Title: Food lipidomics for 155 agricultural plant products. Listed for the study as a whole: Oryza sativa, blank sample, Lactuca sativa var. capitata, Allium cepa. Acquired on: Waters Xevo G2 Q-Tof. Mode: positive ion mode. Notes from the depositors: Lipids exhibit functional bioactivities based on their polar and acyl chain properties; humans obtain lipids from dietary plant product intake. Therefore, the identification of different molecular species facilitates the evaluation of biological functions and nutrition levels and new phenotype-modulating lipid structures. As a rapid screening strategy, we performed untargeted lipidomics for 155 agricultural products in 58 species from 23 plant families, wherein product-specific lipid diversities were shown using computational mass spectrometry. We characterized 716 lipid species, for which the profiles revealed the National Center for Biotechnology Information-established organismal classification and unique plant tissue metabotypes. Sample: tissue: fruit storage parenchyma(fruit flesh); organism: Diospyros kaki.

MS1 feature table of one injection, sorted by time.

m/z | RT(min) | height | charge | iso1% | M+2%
125.108 | 7.62 | 6.7e2 | - | - | -
755.681 | 7.63 | 6.1e2 | 1 | 30 | -
183.153 | 7.63 | 4.6e2 | - | - | -
778.623 | 7.63 | 7.3e2 | - | - | -
803.628 | 7.63 | 6.3e2 | - | - | -
149.022 | 7.63 | 5.6e2 | - | - | -
338.345 | 7.63 | 5.1e2 | - | - | -
142.124 | 7.63 | 3.1e2 | - | - | -
804.640 | 7.63 | 5.9e2 | - | - | -
837.650 | 7.63 | 2.6e2 | - | - | -
114.094 | 7.63 | 2.5e2 | - | - | -
779.631 | 7.64 | 6.4e2 | - | - | -
149.925 | 7.64 | 5.6e2 | - | - | -
806.651 | 7.64 | 2.6e2 | - | - | -
195.128 | 7.65 | 2.8e2 | - | - | -
139.123 | 7.65 | 4.0e2 | - | - | -
183.147 | 7.65 | 4.0e2 | - | - | -
167.036 | 7.65 | 3.4e2 | - | - | -
882.763 | 7.66 | 5.0e2 | - | - | -
889.660 | 7.66 | 6.8e2 | - | - | -
338.338 | 7.66 | 4.8e2 | - | - | -
777.635 | 7.66 | 4.6e2 | - | - | -
427.378 | 7.66 | 4.5e2 | - | - | -
873.714 | 7.67 | 7.0e2 | - | - | -
804.626 | 7.67 | 5.0e2 | - | - | -
818.709 | 7.67 | 4.6e2 | - | - | -
128.109 | 7.67 | 3.8e2 | - | - | -
939.769 | 7.67 | 3.5e2 | - | - | -
805.655 | 7.67 | 3.2e2 | - | - | -
251.125 | 7.67 | 2.5e2 | - | - | -
780.689 | 7.68 | 3.8e2 | - | - | -
793.712 | 7.68 | 3.3e2 | - | - | -
924.765 | 7.68 | 3.0e2 | - | - | -
613.509 | 7.68 | 2.7e2 | - | - | -
884.769 | 7.68 | 2.7e2 | - | - | -
279.094 | 7.68 | 2.5e2 | - | - | -
1055.292 | 7.69 | 5.6e2 | 1 | 83 | 45
985.815 | 7.69 | 4.8e2 | - | - | -
803.624 | 7.69 | 3.7e2 | - | - | -
167.041 | 7.70 | 5.8e2 | - | - | -
999.828 | 7.70 | 4.6e2 | - | - | -
792.695 | 7.70 | 4.3e2 | - | - | -
948.782 | 7.70 | 2.7e2 | - | - | -
915.693 | 7.71 | 7.7e2 | - | - | -
780.724 | 7.71 | 5.0e2 | - | - | -
137.109 | 7.71 | 2.8e2 | - | - | -
1025.847 | 7.71 | 2.8e2 | - | - | -
188.960 | 7.73 | 7.5e2 | - | - | -
964.797 | 7.73 | 7.2e2 | - | - | -
901.731 | 7.73 | 3.7e2 | - | - | -
129.105 | 7.74 | 3.4e2 | - | - | -
392.287 | 7.74 | 3.3e2 | - | - | -
114.092 | 7.74 | 2.5e2 | - | - | -
535.430 | 7.74 | 5.4e2 | - | - | -
444.369 | 7.74 | 2.6e2 | - | - | -
207.162 | 7.75 | 4.7e2 | - | - | -
789.636 | 7.75 | 4.0e2 | - | - | -
680.636 | 7.75 | 3.8e2 | - | - | -
151.128 | 7.75 | 3.6e2 | - | - | -
163.133 | 7.75 | 3.2e2 | - | - | -
950.780 | 7.76 | 4.8e2 | - | - | -
768.701 | 7.76 | 4.1e2 | - | - | -
968.792 | 7.77 | 3.3e2 | - | - | -
856.736 | 7.78 | 3.7e2 | - | - | -
810.759 | 7.78 | 3.6e2 | - | - | -
964.814 | 7.78 | 3.5e2 | - | - | -
994.336 | 7.78 | 6.2e2 | - | - | -
818.712 | 7.78 | 4.7e2 | - | - | -
1011.822 | 7.78 | 4.0e2 | - | - | -
777.618 | 7.78 | 3.6e2 | - | - | -
129.108 | 7.78 | 2.5e2 | - | - | -
972.574 | 7.79 | 6.6e2 | - | - | -
996.336 | 7.79 | 6.6e2 | 1 | 69 | -
885.671 | 7.80 | 8.0e2 | - | - | -
951.746 | 7.80 | 6.5e2 | - | - | -
171.152 | 7.80 | 6.0e2 | - | - | -
996.806 | 7.80 | 5.4e2 | 1 | 92 | 48
714.501 | 7.80 | 2.6e2 | - | - | -
866.692 | 7.81 | 3.5e2 | - | - | -
819.724 | 7.81 | 2.3e2 | - | - | -
955.759 | 7.82 | 2.8e2 | - | - | -
850.690 | 7.83 | 5.7e2 | - | - | -
129.104 | 7.83 | 4.7e2 | - | - | -
900.752 | 7.83 | 3.5e2 | - | - | -
199.178 | 7.83 | 3.2e2 | - | - | -
849.692 | 7.85 | 7.8e2 | 1 | 66 | -
167.037 | 7.85 | 3.3e2 | - | - | -
884.747 | 7.87 | 8.0e2 | - | - | -
750.628 | 7.87 | 4.6e2 | - | - | -
833.732 | 7.87 | 2.5e2 | - | - | -
188.961 | 7.88 | 8.2e2 | - | - | -
769.704 | 7.89 | 5.7e2 | - | - | -
883.763 | 7.89 | 5.1e2 | - | - | -
749.632 | 7.89 | 5.0e2 | - | - | -
1001.849 | 7.89 | 4.7e2 | - | - | -
806.725 | 7.90 | 3.0e2 | - | - | -
944.799 | 7.91 | 4.8e2 | - | - | -
795.736 | 7.91 | 3.5e2 | - | - | -
782.713 | 7.91 | 2.4e2 | - | - | -
986.842 | 7.92 | 7.3e2 | 1 | 84 | -
